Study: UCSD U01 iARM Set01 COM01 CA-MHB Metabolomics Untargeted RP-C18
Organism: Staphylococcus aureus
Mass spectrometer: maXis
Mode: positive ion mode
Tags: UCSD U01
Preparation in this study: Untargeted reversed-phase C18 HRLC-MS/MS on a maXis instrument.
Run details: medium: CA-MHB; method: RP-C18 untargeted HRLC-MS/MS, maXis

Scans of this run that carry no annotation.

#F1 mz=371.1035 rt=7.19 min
Peak;m/e;I
1;73.0534;21
2;91.0633;17
3;149.0476;7
4;167.0586;10
5;223.0634;6
6;225.0454;12
7;267.0033;24
8;267.9991;5
9;268.9817;31
10;281.0535;13
11;283.0324;20
12;285.0135;100
13;286.0160;27
14;287.0102;13
15;288.0100;5
16;299.0655;39
17;300.0637;8
18;301.0625;7
19;303.0235;9
20;355.0750;10
21;368.4284;19
22;369.4305;7

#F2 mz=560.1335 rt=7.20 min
Peak;m/e;I
1;224.0692;13
2;225.0614;30
3;227.0469;20
4;300.0617;17
5;302.0625;20
6;356.0699;18
7;357.0704;21
8;358.0739;20
9;515.3092;13
10;560.1365;100

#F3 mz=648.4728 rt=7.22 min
Peak;m/e;I
1;115.0794;3
2;117.0962;27
3;147.1214;8
4;175.1372;16
5;176.1393;5
6;189.1680;10
7;233.1787;4
8;291.1181;5
9;347.1777;21
10;348.1829;8
11;385.2284;5
12;403.2427;7
13;441.2929;23
14;442.2922;6
15;591.4000;12
16;648.4644;100

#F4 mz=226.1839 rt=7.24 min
Peak;m/e;I
1;67.0617;19
2;77.0461;9
3;79.0607;53
4;81.0760;46
5;91.0595;41
6;93.0747;45
7;95.0905;100
8;97.0688;16
9;105.0517;13
10;105.0733;28
11;107.0907;36
12;109.0697;9
13;109.1060;15
14;116.9749;11
15;117.0739;18
16;119.0660;11
17;119.0908;16
18;121.1062;35
19;131.0901;46
20;145.1057;20
21;147.1219;27
22;173.1383;21

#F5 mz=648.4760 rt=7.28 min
Peak;m/e;I
1;87.0530;13
2;117.0962;80
3;147.1195;41
4;161.1384;15
5;175.1376;33
6;189.1671;29
7;233.1749;16
8;235.0547;12
9;291.1157;35
10;347.1801;100
11;348.1901;17
12;385.2309;21
13;403.2463;23
14;441.2954;100
15;442.2986;53
16;591.3953;14

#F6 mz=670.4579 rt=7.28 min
Peak;m/e;I
1;87.0484;2
2;115.0795;1
3;117.0962;4
4;175.1401;2
5;299.0677;1
6;313.1956;1
7;505.3348;2
8;667.4673;3
9;668.1284;1
10;668.4592;1
11;670.4595;100

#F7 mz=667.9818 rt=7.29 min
Peak;m/e;I
1;117.0954;100
2;175.1371;32
3;215.1472;30
4;233.1748;36
5;291.2213;27
6;313.2084;29
7;447.3106;26
8;621.4240;29

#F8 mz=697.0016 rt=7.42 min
Peak;m/e;I
1;117.0961;90
2;175.1363;100
3;186.1201;18
4;233.1763;32
5;244.1662;14
6;313.2019;19
7;429.2857;18
8;447.3015;19

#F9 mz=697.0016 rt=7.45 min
Peak;m/e;I
1;117.0955;100
2;175.1361;87
3;233.1775;47
4;291.2187;21
5;331.2142;18
6;389.2579;23
7;429.2812;26
8;563.3805;17
9;679.4523;16

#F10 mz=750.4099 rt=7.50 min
Peak;m/e;I
1;709.2730;3
2;709.3810;100
3;710.2927;4
4;710.3857;39
5;711.3799;43
6;712.3823;14
7;713.3851;3

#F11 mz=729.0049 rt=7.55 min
Peak;m/e;I
1;99.0848;3
2;115.0809;2
3;117.0969;11
4;157.1048;2
5;175.1365;6
6;186.1288;4
7;215.1474;3
8;233.1807;6
9;291.2190;2
10;685.4373;4
11;729.0033;100

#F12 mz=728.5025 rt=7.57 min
Peak;m/e;I
1;117.0950;5
2;118.0997;1
3;157.1032;1
4;175.1363;4
5;186.1279;1
6;233.1774;4
7;291.2157;1
8;371.2440;1
9;389.2498;2
10;685.4370;2
11;728.5006;100

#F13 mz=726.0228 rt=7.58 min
Peak;m/e;I
1;87.0502;11
2;117.0961;100
3;175.1381;73
4;176.1408;20
5;186.1280;12
6;233.1796;28
7;291.2204;16
8;331.2132;11
9;371.2420;13
10;429.2884;11
11;505.3414;15
12;685.4287;20
13;686.4407;11

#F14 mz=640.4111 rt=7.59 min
Peak;m/e;I
1;87.0496;8
2;617.4138;4
3;617.9055;4
4;640.4089;100

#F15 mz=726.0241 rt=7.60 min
Peak;m/e;I
1;117.0952;100
2;175.1376;70
3;186.1244;17
4;233.1776;25
5;291.2210;26
6;313.1990;14
7;371.2405;10
8;389.2545;12
9;429.2857;11
10;447.3010;10
11;487.3199;10
12;505.3396;10

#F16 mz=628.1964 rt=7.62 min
Peak;m/e;I
1;73.0536;10
2;167.0593;7
3;223.0671;61
4;224.0670;11
5;225.0472;26
6;267.0027;7
7;281.0542;12
8;285.0129;36
9;286.0145;9
10;297.0859;7
11;299.0646;52
12;300.0654;16
13;301.0619;8
14;355.0721;100
15;356.0732;32
16;357.0698;19
17;359.0309;26
18;360.0310;7
19;371.1033;25
20;372.1049;7
21;373.0882;6
22;429.0907;9

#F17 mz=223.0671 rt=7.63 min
Peak;m/e;I
1;73.0539;10
2;91.0626;7
3;151.0271;5
4;169.0361;8
5;191.0048;38
6;192.0060;9
7;207.0367;52
8;209.0167;100
9;210.0153;13
10;211.0164;9

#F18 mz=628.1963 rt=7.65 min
Peak;m/e;I
1;73.0523;7
2;167.0594;8
3;223.0666;61
4;224.0676;12
5;225.0471;25
6;267.0014;8
7;281.0530;12
8;285.0123;40
9;286.0128;12
10;297.0857;7
11;299.0648;54
12;300.0663;15
13;301.0631;8
14;355.0724;100
15;356.0731;31
16;357.0699;21
17;359.0312;26
18;360.0301;8
19;371.1031;23
20;372.1048;7
21;373.0890;7
22;429.0882;9

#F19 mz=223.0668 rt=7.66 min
Peak;m/e;I
1;133.0214;21
2;191.0053;28
3;192.0110;18
4;207.0357;53
5;209.0160;100
6;210.0169;19
7;211.0137;30

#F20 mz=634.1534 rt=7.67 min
Peak;m/e;I
1;223.0670;24
2;224.0677;20
3;225.0627;39
4;227.0417;17
5;285.0121;15
6;286.0136;15
7;287.0096;14
8;297.0830;10
9;299.0658;20
10;300.0683;14
11;301.0616;35
12;302.0617;33
13;355.0772;15
14;356.0741;38
15;357.0706;50
16;358.0722;36
17;359.0661;12
18;361.0280;21
19;362.0306;14
20;373.1020;19
21;433.0913;11
22;634.1525;100

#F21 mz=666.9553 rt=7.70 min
Peak;m/e;I
1;87.0494;100
2;175.1352;37
3;203.1298;48
4;497.2807;29
5;622.0273;30
6;646.4401;57
7;646.9393;33
8;664.4639;28

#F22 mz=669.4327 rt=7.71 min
Peak;m/e;I
1;87.0495;7
2;117.0960;3
3;227.1332;4
4;397.2242;4
5;483.3697;3
6;622.0255;2
7;646.4232;3
8;646.9261;4
9;667.4460;3
10;669.4332;100

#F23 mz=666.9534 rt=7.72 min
Peak;m/e;I
1;87.0489;100
2;117.0966;18
3;175.1362;17
4;203.1335;20
5;475.2908;21
6;646.4242;56
7;646.9312;35
8;663.4485;20
9;665.4280;19

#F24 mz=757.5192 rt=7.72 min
Peak;m/e;I
1;117.0948;7
2;175.1376;9
3;186.1290;3
4;713.3915;4
5;757.5209;100

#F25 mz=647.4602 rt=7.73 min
Peak;m/e;I
1;117.0950;1
2;147.1212;8
3;148.1270;1
4;189.1675;2
5;235.0577;1
6;291.1178;6
7;292.1196;1
8;347.1799;14
9;348.1802;3
10;385.2297;2
11;386.2418;1
12;403.2466;3
13;404.2431;1
14;423.2086;1
15;441.2953;12
16;442.2981;4
17;443.3053;1
18;591.4006;2
19;592.3934;1
20;647.4595;100

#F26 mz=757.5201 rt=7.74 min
Peak;m/e;I
1;81.0378;1
2;117.0956;4
3;157.1082;2
4;175.1371;5
5;233.1749;1
6;234.1814;1
7;291.2175;2
8;331.2140;1
9;519.2676;1
10;713.3949;3
11;757.5214;100

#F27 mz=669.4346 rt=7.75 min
Peak;m/e;I
1;87.0491;10
2;117.0987;7
3;239.1076;4
4;646.4280;13
5;646.9342;5
6;669.4313;100

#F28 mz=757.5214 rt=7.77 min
Peak;m/e;I
1;81.0366;2
2;117.0954;6
3;157.1090;1
4;175.1356;5
5;186.1300;3
6;215.1488;2
7;233.1779;4
8;291.2187;2
9;313.2044;1
10;389.2534;1
11;737.4968;1
12;755.4559;1
13;757.5211;100

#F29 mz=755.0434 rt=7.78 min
Peak;m/e;I
1;81.0376;7
2;115.0811;7
3;117.0953;50
4;118.1010;7
5;157.1078;10
6;175.1371;58
7;186.1299;21
8;215.1501;10
9;233.1779;30
10;244.1727;9
11;255.1612;9
12;291.2151;12
13;331.2094;12
14;389.2562;8
15;505.3383;8
16;661.4492;6
17;710.3234;6
18;710.3828;33
19;711.3843;100
20;712.3846;32
21;713.3976;7

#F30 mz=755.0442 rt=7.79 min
Peak;m/e;I
1;81.0374;9
2;99.0853;7
3;115.0804;9
4;117.0961;89
5;157.1071;11
6;175.1359;47
7;176.1395;8
8;186.1278;20
9;215.1484;7
10;233.1774;26
11;291.2185;11
12;313.1979;7
13;331.2162;10
14;389.2510;16
15;447.2966;8
16;487.3304;7
17;710.3790;39
18;711.3844;100
19;712.3843;59
20;713.3788;13
21;737.5098;7
22;753.4904;7

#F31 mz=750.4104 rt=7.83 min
Peak;m/e;I
1;115.0829;6
2;117.0946;9
3;175.1373;6
4;186.1294;8
5;233.1807;12
6;331.2160;4
7;389.2485;4
8;447.2936;6
9;505.3393;6
10;679.4691;5
11;709.3826;100
12;710.3838;39
13;711.3775;47
14;712.3896;22

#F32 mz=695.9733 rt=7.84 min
Peak;m/e;I
1;87.0490;100
2;175.1380;17
3;675.4420;16
4;675.9547;23

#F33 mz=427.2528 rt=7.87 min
Peak;m/e;I
1;164.9897;35
2;179.0058;52
3;180.9832;43
4;182.9992;17
5;194.9997;60
6;196.9820;38
7;197.0158;99
8;198.9939;68
9;210.9971;29
10;213.0109;91
11;214.0092;20
12;214.9884;58
13;217.0046;19
14;229.0053;75
15;232.9999;31
16;247.0149;30
17;247.0648;19
18;263.0623;16
19;265.0762;43
20;281.0714;51
21;282.0788;14
22;427.2549;100

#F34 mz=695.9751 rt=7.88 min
Peak;m/e;I
1;87.0499;100
2;190.9065;27
3;233.1781;21
4;417.2421;19
5;675.4548;35

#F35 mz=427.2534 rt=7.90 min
Peak;m/e;I
1;164.9901;28
2;179.0044;50
3;180.9846;47
4;183.0019;23
5;194.9991;67
6;196.9805;26
7;197.0154;100
8;198.0141;20
9;198.9952;52
10;210.9943;32
11;213.0098;78
12;214.9888;50
13;217.0019;18
14;229.0048;72
15;233.0006;19
16;247.0154;31
17;263.0625;18
18;265.0767;55
19;266.0800;16
20;279.0920;17
21;281.0727;42
22;427.2534;77

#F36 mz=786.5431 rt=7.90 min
Peak;m/e;I
1;117.0967;9
2;175.1327;4
3;186.1240;3
4;244.1683;3
5;786.5415;100

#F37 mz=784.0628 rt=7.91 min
Peak;m/e;I
1;115.0825;27
2;117.0953;100
3;175.1374;65
4;186.1270;39
5;233.1753;43

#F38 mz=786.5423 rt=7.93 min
Peak;m/e;I
1;117.0959;7
2;157.1095;2
3;175.1376;6
4;186.1265;2
5;233.1803;3
6;244.1740;2
7;291.2122;1
8;389.2586;2
9;487.3297;1
10;786.5424;100

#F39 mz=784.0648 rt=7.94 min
Peak;m/e;I
1;81.0355;17
2;117.0958;100
3;175.1357;74
4;186.1293;42
5;215.1477;27
6;233.1786;31
7;244.1725;13
8;291.2211;41
9;487.3272;15
10;603.4091;16

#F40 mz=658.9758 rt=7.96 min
Peak;m/e;I
1;115.0784;33
2;157.1261;100

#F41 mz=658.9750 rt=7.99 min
Peak;m/e;I
1;99.0866;50
2;157.1270;100
3;215.1655;43
4;371.2388;36
5;640.4305;48

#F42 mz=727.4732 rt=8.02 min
Peak;m/e;I
1;87.0496;13
2;704.4711;3
3;704.9768;4
4;727.4747;100

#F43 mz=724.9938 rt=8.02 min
Peak;m/e;I
1;87.0498;100
2;117.0967;46
3;704.4795;32
4;721.4949;29

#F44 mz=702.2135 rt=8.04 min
Peak;m/e;I
1;167.0596;8
2;223.0668;46
3;224.0676;7
4;225.0458;17
5;281.0546;11
6;285.0125;27
7;297.0865;13
8;299.0654;43
9;300.0672;14
10;341.0185;8
11;355.0726;100
12;356.0720;29
13;357.0704;18
14;359.0308;36
15;360.0297;12
16;361.0297;8
17;371.1042;30
18;372.1058;11
19;373.0948;8
20;429.0928;22
21;430.0916;9
22;445.1216;9

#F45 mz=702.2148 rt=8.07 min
Peak;m/e;I
1;167.0598;10
2;223.0670;45
3;224.0669;9
4;225.0466;15
5;281.0537;11
6;285.0129;23
7;297.0849;13
8;299.0646;48
9;300.0665;13
10;341.0199;7
11;355.0727;100
12;356.0727;33
13;357.0701;17
14;359.0309;39
15;360.0316;11
16;361.0289;7
17;371.1035;29
18;372.1057;8
19;373.0952;9
20;429.0904;25
21;430.0899;9
22;445.1224;8

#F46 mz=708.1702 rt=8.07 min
Peak;m/e;I
1;223.0683;15
2;224.0671;17
3;225.0610;23
4;285.0115;16
5;287.0119;19
6;299.0652;27
7;300.0662;18
8;301.0638;28
9;302.0637;13
10;355.0710;29
11;356.0725;41
12;357.0697;59
13;358.0706;35
14;361.0297;22
15;362.0273;15
16;363.0287;13
17;372.1067;12
18;373.1010;17
19;374.0999;16
20;431.0909;15
21;432.0925;14
22;708.1688;100

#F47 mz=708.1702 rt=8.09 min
Peak;m/e;I
1;223.0678;30
2;224.0680;16
3;225.0642;26
4;286.0144;13
5;287.0108;23
6;299.0636;52
7;300.0628;24
8;301.0606;25
9;302.0631;19
10;355.0675;40
11;356.0723;38
12;357.0681;70
13;358.0695;42
14;359.0672;14
15;360.0328;28
16;361.0290;28
17;362.0316;31
18;373.1023;21
19;374.0972;17
20;431.0910;16
21;432.0862;19
22;708.1685;100

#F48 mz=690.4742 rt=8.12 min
Peak;m/e;I
1;99.0823;3
2;157.1265;8
3;158.1285;2
4;177.1260;3
5;190.9068;3
6;361.0240;3
7;686.8023;9
8;687.1390;12
9;687.4718;13
10;687.8032;6
11;688.1423;3
12;690.4736;100

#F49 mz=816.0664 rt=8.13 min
Peak;m/e;I
1;117.0968;3
2;118.0970;2
3;157.1082;2
4;175.1346;6
5;215.1473;2
6;233.1792;4
7;291.2181;4
8;313.1970;2
9;814.5629;7
10;816.0614;100

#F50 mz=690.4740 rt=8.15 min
Peak;m/e;I
1;157.1292;6
2;190.9035;4
3;686.8040;7
4;687.1446;8
5;687.4688;8
6;687.8112;4
7;688.1479;3
8;690.4737;100

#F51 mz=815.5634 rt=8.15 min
Peak;m/e;I
1;117.0948;8
2;175.1375;7
3;186.1292;4
4;233.1760;4
5;291.2102;1
6;292.2211;1
7;371.2408;2
8;389.2576;2
9;813.0904;1
10;815.5623;100

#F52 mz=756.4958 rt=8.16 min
Peak;m/e;I
1;87.0492;10
2;175.1357;4
3;203.1327;6
4;733.4932;5
5;756.4928;100

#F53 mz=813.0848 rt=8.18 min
Peak;m/e;I
1;115.0794;52
2;117.0950;100
3;175.1361;84
4;186.1302;43
5;215.1479;27
6;233.1738;66
7;447.2948;37

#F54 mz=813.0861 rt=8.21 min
Peak;m/e;I
1;117.0960;100
2;175.1351;90
3;186.1282;42
4;233.1776;44
5;284.8151;23

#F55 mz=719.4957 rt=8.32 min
Peak;m/e;I
1;157.1273;5
2;177.1251;2
3;551.3364;4
4;663.4552;3
5;719.4960;100

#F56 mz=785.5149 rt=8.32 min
Peak;m/e;I
1;87.0491;15
2;762.5017;5
3;785.5165;100

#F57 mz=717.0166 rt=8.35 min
Peak;m/e;I
1;99.0852;48
2;157.1277;100

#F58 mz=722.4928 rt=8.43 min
Peak;m/e;I
1;495.2690;30
2;496.2744;9
3;551.3312;41
4;552.3319;20
5;553.3419;7
6;607.3940;43
7;608.3961;27
8;609.3905;8
9;663.4509;40
10;664.4626;13
11;665.4716;5
12;685.4378;100
13;686.4482;21
14;719.4955;36
15;719.9891;19
16;720.5065;13

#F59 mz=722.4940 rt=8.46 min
Peak;m/e;I
1;439.2018;8
2;495.2672;42
3;496.2666;11
4;551.3284;56
5;552.3340;19
6;607.3945;55
7;608.3950;27
8;609.4029;3
9;663.4537;40
10;664.4561;19
11;665.4718;5
12;685.4354;100
13;686.4360;19
14;719.4932;16
15;719.9993;16

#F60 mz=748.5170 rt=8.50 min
Peak;m/e;I
1;551.3300;8
2;607.3917;6
3;647.4203;4
4;663.4578;6
5;664.4565;5
6;691.4253;5
7;748.5159;100

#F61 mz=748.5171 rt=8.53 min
Peak;m/e;I
1;99.0874;4
2;157.1249;10
3;551.3302;4
4;663.4459;6
5;748.5143;100

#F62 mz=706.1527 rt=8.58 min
Peak;m/e;I
1;117.0957;11
2;157.1061;9
3;225.0549;10
4;299.0636;9
5;301.0607;14
6;355.0709;16
7;356.0748;22
8;360.0298;8
9;447.2871;8
10;495.2645;38
11;496.2814;8
12;551.3283;40
13;552.3354;14
14;607.3890;42
15;608.3933;15
16;663.4556;38
17;664.4630;13
18;704.4725;25
19;706.1498;100

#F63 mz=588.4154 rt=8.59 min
Peak;m/e;I
1;117.0959;60
2;558.0265;100
